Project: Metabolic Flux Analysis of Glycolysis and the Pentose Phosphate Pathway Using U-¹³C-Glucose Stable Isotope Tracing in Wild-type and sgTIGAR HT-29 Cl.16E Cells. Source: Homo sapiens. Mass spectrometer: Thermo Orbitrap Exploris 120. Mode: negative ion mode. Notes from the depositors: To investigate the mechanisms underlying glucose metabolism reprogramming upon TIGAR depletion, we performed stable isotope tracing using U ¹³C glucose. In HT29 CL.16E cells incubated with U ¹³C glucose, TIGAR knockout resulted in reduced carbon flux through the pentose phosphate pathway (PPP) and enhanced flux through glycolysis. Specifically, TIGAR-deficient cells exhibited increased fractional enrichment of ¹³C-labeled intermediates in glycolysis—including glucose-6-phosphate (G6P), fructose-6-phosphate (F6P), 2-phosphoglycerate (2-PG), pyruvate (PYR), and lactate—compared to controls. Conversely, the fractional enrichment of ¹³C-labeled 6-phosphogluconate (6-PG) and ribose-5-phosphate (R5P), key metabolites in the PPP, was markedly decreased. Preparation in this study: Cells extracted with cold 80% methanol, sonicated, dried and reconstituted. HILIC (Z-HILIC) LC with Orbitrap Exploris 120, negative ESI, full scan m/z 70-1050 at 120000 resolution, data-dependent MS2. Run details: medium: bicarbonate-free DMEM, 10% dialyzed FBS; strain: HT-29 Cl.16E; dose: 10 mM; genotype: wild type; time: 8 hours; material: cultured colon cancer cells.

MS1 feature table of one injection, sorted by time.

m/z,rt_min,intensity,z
482.1232,3.62,2.3e5,-
441.1421,3.62,2.1e5,-
179.8571,3.62,2.1e5,-
117.0662,3.62,2.0e5,-
476.1028,3.62,1.9e5,-
168.8320,3.62,1.1e6,1
112.9225,3.62,1.1e6,-
298.0998,3.62,1.1e6,-
290.0729,3.62,8.3e5,-
156.9122,3.62,7.7e5,-
152.8837,3.62,6.1e5,-
285.0015,3.62,6.1e5,-
219.8454,3.62,4.7e5,-
255.8221,3.62,4.2e5,-
300.0968,3.62,4.1e5,-
169.8315,3.62,3.9e5,-
257.8191,3.62,3.8e5,-
200.8061,3.62,3.5e5,-
285.0778,3.62,3.5e5,-
361.0071,3.62,3.0e5,-
195.9059,3.62,3.0e5,-
221.8424,3.62,2.9e5,-
176.8593,3.62,2.3e5,-
444.6737,3.62,2.2e5,-
234.7987,3.62,2.0e5,-
135.8948,3.63,2.0e6,1
268.8010,3.63,1.9e6,-
166.8366,3.63,1.6e6,-
141.0169,3.63,1.4e6,-
270.7980,3.63,1.3e6,-
266.8039,3.63,1.2e6,-
283.0808,3.63,1.1e6,-
116.9286,3.63,8.7e5,-
210.8423,3.63,8.6e5,-
116.0717,3.63,7.9e5,-
247.1041,3.63,6.9e5,-
208.8453,3.63,6.7e5,-
150.8867,3.63,6.2e5,-
272.7950,3.63,5.1e5,-
174.8609,3.63,4.5e5,-
154.0623,3.63,3.9e5,-
348.9328,3.63,3.9e5,-
203.1312,3.63,3.3e5,-
578.5623,3.63,3.2e5,-
229.0934,3.63,3.2e5,-
518.6065,3.63,3.2e5,-
326.7596,3.63,3.1e5,-
198.8091,3.63,3.0e5,-
516.6094,3.63,2.8e5,-
202.8033,3.63,2.8e5,-
179.8601,3.63,2.7e5,-
520.6035,3.63,2.7e5,-
218.0332,3.63,2.5e5,-
458.6509,3.63,2.4e5,-
442.6768,3.63,2.3e5,-
590.5419,3.63,2.2e5,-
154.8808,3.63,2.1e5,-
502.6327,3.63,2.0e5,-
116.9178,3.63,2.0e5,-
152.9366,3.63,2.0e5,-
82.9541,3.63,1.4e6,-
123.0484,3.63,5.0e5,-
134.0473,3.63,4.8e5,-
576.5650,3.63,3.6e5,-
592.5391,3.63,3.5e5,-
130.0510,3.63,3.0e5,-
460.6479,3.63,3.0e5,-
342.9338,3.63,3.0e5,-
346.9317,3.63,3.0e5,-
534.5807,3.63,2.8e5,-
842.3446,3.63,2.8e5,-
574.5680,3.63,2.8e5,-
87.0088,3.63,2.6e5,-
234.8023,3.63,2.6e5,-
328.7567,3.63,2.4e5,-
236.7994,3.63,2.4e5,-
230.8012,3.63,2.4e5,-
826.3706,3.63,2.4e5,-
345.9329,3.63,2.4e5,-
830.3645,3.63,2.1e5,-
231.8027,3.63,2.1e5,-
462.6450,3.63,2.0e5,-
560.5910,3.63,2.0e5,-
279.1213,3.63,2.0e5,-
634.5237,3.63,2.0e5,-
580.5594,3.63,2.0e5,-
130.0874,3.64,1.1e6,-
132.9002,3.64,1.0e6,-
255.2330,3.64,9.4e5,-
84.9512,3.64,6.0e5,-
104.0353,3.64,6.0e5,-
283.2643,3.64,5.1e5,1
203.0673,3.64,4.1e5,-
159.0411,3.64,4.0e5,-
168.8362,3.64,3.6e5,-
172.8301,3.64,3.5e5,-
594.5362,3.64,2.9e5,-
536.5775,3.64,2.2e5,-
293.1758,3.64,2.2e5,-
844.3418,3.64,2.1e5,-
138.8901,3.64,2.0e5,-
112.9225,3.64,1.1e6,-
74.0240,3.64,6.1e5,-
284.7749,3.64,5.4e5,-
170.8333,3.64,5.2e5,-
281.2486,3.64,3.7e5,-
86.0521,3.64,2.8e5,-
84.0455,3.64,2.7e5,-
550.5545,3.64,2.2e5,-
532.5834,3.64,2.1e5,-
476.6219,3.64,2.0e5,-
840.3470,3.64,1.9e5,-
74.0522,3.64,1.9e5,-
199.8050,3.64,1.7e6,-
153.8686,3.64,1.4e6,-
155.8656,3.64,9.6e5,-
151.0627,3.64,7.3e5,-
179.0561,3.64,7.1e5,-
116.0628,3.64,4.6e5,-
121.9440,3.64,3.8e5,-
286.7720,3.64,3.8e5,-
144.8664,3.64,3.3e5,-
189.8614,3.64,2.8e5,-
610.5099,3.64,2.6e5,-
100.0315,3.64,2.6e5,-
860.3155,3.64,2.4e5,-
158.9106,3.64,2.4e5,-
146.8635,3.64,2.4e5,-
186.9247,3.64,2.3e5,-
174.8396,3.64,2.2e5,-
608.5130,3.64,2.2e5,-
172.8425,3.64,2.1e5,-
193.8156,3.64,2.0e5,-
154.8688,3.64,2.0e5,-
114.0561,3.65,1.3e6,1
119.9470,3.65,1.1e6,-
201.0255,3.65,1.1e6,-
253.0929,3.65,5.1e5,-
201.8021,3.65,3.9e5,-
282.7778,3.65,3.8e5,-
624.4873,3.65,2.3e5,-
626.4840,3.65,2.1e5,-
104.0353,3.65,5.0e5,-
116.9725,3.65,3.8e5,-
300.7488,3.65,2.5e5,-
302.7460,3.65,2.5e5,-
255.8221,3.65,2.3e5,-
226.8163,3.65,2.3e5,-
146.9660,3.66,6.0e5,-
118.0695,3.66,2.3e5,-
112.9856,3.66,1.7e6,1
233.0302,3.66,4.1e5,-
231.0234,3.66,3.6e5,-
150.0593,3.66,2.2e5,-
118.9695,3.66,1.9e5,-
378.1492,3.67,1.7e6,-
372.1289,3.67,1.2e6,-
367.1053,3.67,8.1e5,1
378.1421,3.67,6.8e5,-
116.9725,3.67,6.4e5,-
108.9020,3.67,5.9e5,-
105.0378,3.67,5.7e5,-
110.8990,3.67,3.8e5,-
135.9210,3.67,3.1e5,-
366.1089,3.67,2.3e5,-
118.0510,3.67,4.3e5,-
372.1220,3.67,1.9e5,-
179.0561,3.68,1.1e6,1
317.1178,3.68,7.9e5,-
71.0139,3.68,7.5e5,-
85.0043,3.68,7.4e5,-
167.0656,3.68,6.1e5,-
395.1054,3.68,4.9e5,-
389.0853,3.68,4.5e5,-
286.1038,3.68,3.3e5,-
311.0977,3.68,2.9e5,-
83.0251,3.68,2.7e5,-
313.1044,3.68,2.7e5,-
275.1080,3.68,2.4e5,-
316.1213,3.68,2.2e5,-
234.9758,3.68,2.1e5,-
119.0170,3.68,2.1e5,-
118.0510,3.69,3.9e5,-
312.9266,3.69,2.0e5,-
105.0378,3.69,1.5e6,-
132.9464,3.69,1.1e6,-
158.9889,3.69,9.6e5,-
269.0794,3.69,3.1e5,-
167.0657,3.69,8.7e5,-
157.9942,3.69,6.5e5,-
101.0244,3.69,5.6e5,1
89.0429,3.70,1.6e6,-
123.0484,3.70,1.3e6,-
113.0244,3.70,7.7e5,-
119.0350,3.70,4.3e5,-
136.0518,3.70,4.2e5,-
90.0188,3.70,4.1e5,-
76.0396,3.70,3.6e5,-
860.7185,3.70,1.9e5,-
85.0295,3.70,4.7e5,-
